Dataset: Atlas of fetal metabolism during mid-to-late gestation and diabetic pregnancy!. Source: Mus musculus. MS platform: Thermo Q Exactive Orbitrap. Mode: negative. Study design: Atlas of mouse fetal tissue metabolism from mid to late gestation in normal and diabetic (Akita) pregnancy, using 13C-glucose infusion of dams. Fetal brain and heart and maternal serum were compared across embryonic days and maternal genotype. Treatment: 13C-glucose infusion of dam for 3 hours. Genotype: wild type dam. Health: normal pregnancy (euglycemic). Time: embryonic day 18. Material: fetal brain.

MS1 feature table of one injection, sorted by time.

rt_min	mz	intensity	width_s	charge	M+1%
2.99	184.988	2.1e4	144	-	-
2.99	265.040	1.9e4	29	-	-
2.99	230.138	1.6e4	48	-	-
2.99	136.997	1.6e4	13	-	-
2.99	164.985	1.5e4	19	-	-
2.99	139.974	1.1e4	47	-	-
3.04	290.061	6.3e4	32	-	-
3.04	263.043	5.2e4	25	-	-
3.04	255.087	5.1e4	38	-	-
3.04	223.074	4.3e4	38	-	-
3.04	222.076	3.9e4	48	-	-
3.04	167.044	2.5e4	38	-	-
3.04	465.196	2.2e4	25	-	-
3.04	314.134	2.0e4	44	-	-
3.04	160.096	1.9e4	51	-	-
3.04	438.153	1.9e4	28	-	-
3.04	311.048	1.2e4	13	-	-
3.04	129.998	9.8e3	54	-	-
3.04	72.968	9.8e3	28	-	-
3.09	309.111	6.1e4	48	-	-
3.09	460.191	2.9e4	32	-	-
3.09	119.070	1.6e4	29	-	-
3.09	325.106	1.1e4	25	-	-
3.09	259.013	1.0e4	29	-	-
3.15	163.070	5.2e4	41	-	-
3.15	254.079	5.0e4	38	-	-
3.15	218.139	3.4e4	41	-	-
3.15	310.114	3.1e4	41	-	-
3.15	281.088	2.5e4	38	-	-
3.15	218.059	1.8e4	32	-	-
3.15	100.039	1.5e4	77	-	-
3.15	261.148	1.5e4	128	-	-
3.15	103.013	1.2e4	70	-	-
3.15	235.180	1.1e4	32	-	-
3.15	434.212	1.0e4	32	-	-
3.20	149.045	6.4e4	35	-	-
3.20	218.113	4.9e4	42	-	-
3.20	218.093	4.4e4	45	-	-
3.20	146.080	4.3e4	45	-	-
3.20	182.895	3.8e4	25	-	-
3.20	182.044	2.7e4	35	-	-
3.20	218.088	2.3e4	25	-	-
3.25	163.016	7.7e4	29	-	-
3.25	179.033	5.0e4	32	-	-
3.25	451.171	4.8e4	38	-	-
3.25	218.066	4.4e4	48	-	-
3.25	132.011	4.3e4	38	-	-
3.25	400.052	3.2e4	42	-	-
3.25	166.060	2.2e4	51	-	-
3.25	445.198	2.1e4	32	-	-
3.25	276.930	1.9e4	160	-	-
3.25	321.079	1.8e4	38	-	-
3.25	346.047	1.6e4	29	-	-
3.25	208.027	1.5e4	19	-	-
3.25	218.076	1.4e4	38	-	-
3.25	218.120	1.3e4	54	-	-
3.25	107.048	1.2e4	54	-	-
3.25	410.040	1.2e4	51	-	-
3.25	288.056	1.0e4	19	-	-
3.25	209.029	9.9e3	29	-	-
3.31	281.097	1.6e5	42	1	9
3.31	392.067	8.1e4	35	1	16
3.31	262.066	7.1e4	38	-	-
3.31	322.075	6.7e4	42	-	-
3.31	218.091	6.1e4	45	-	-
3.31	184.951	2.4e4	80	-	-
3.31	86.023	2.0e4	278	-	-
3.31	218.146	1.8e4	35	-	-
3.31	136.006	1.6e4	22	-	-
3.31	481.176	1.3e4	13	-	-
3.31	219.043	1.1e4	22	-	-
3.36	429.189	1.2e5	42	1	18
3.36	212.001	8.3e4	19	-	-
3.36	88.039	7.1e4	54	-	-
3.36	215.066	6.9e4	42	1	23
3.36	459.193	4.5e4	32	-	-
3.36	456.233	3.6e4	38	-	-
3.36	207.086	2.9e4	35	-	-
3.36	485.197	2.4e4	19	-	-
3.36	298.912	1.8e4	119	-	-
3.36	225.086	1.5e4	89	-	-
3.36	278.040	1.3e4	29	-	-
3.36	201.086	1.2e4	22	-	-
3.36	141.054	1.0e4	48	-	-
3.41	90.017	1.9e5	32	-	-
3.41	266.088	4.2e4	35	-	-
3.41	218.136	4.1e4	26	-	-
3.41	257.076	3.8e4	29	-	-
3.41	218.111	3.8e4	38	-	-
3.41	210.079	3.0e4	274	-	-
3.41	256.058	3.0e4	38	-	-
3.41	243.079	2.7e4	41	-	-
3.41	219.099	2.4e4	42	-	-
3.41	218.116	2.2e4	29	-	-
3.41	220.935	2.0e4	115	-	-
3.41	344.144	1.9e4	64	-	-
3.41	77.013	1.7e4	121	-	-
3.41	392.118	1.6e4	32	-	-
3.41	139.013	1.3e4	22	-	-
3.41	180.065	1.2e4	42	-	-
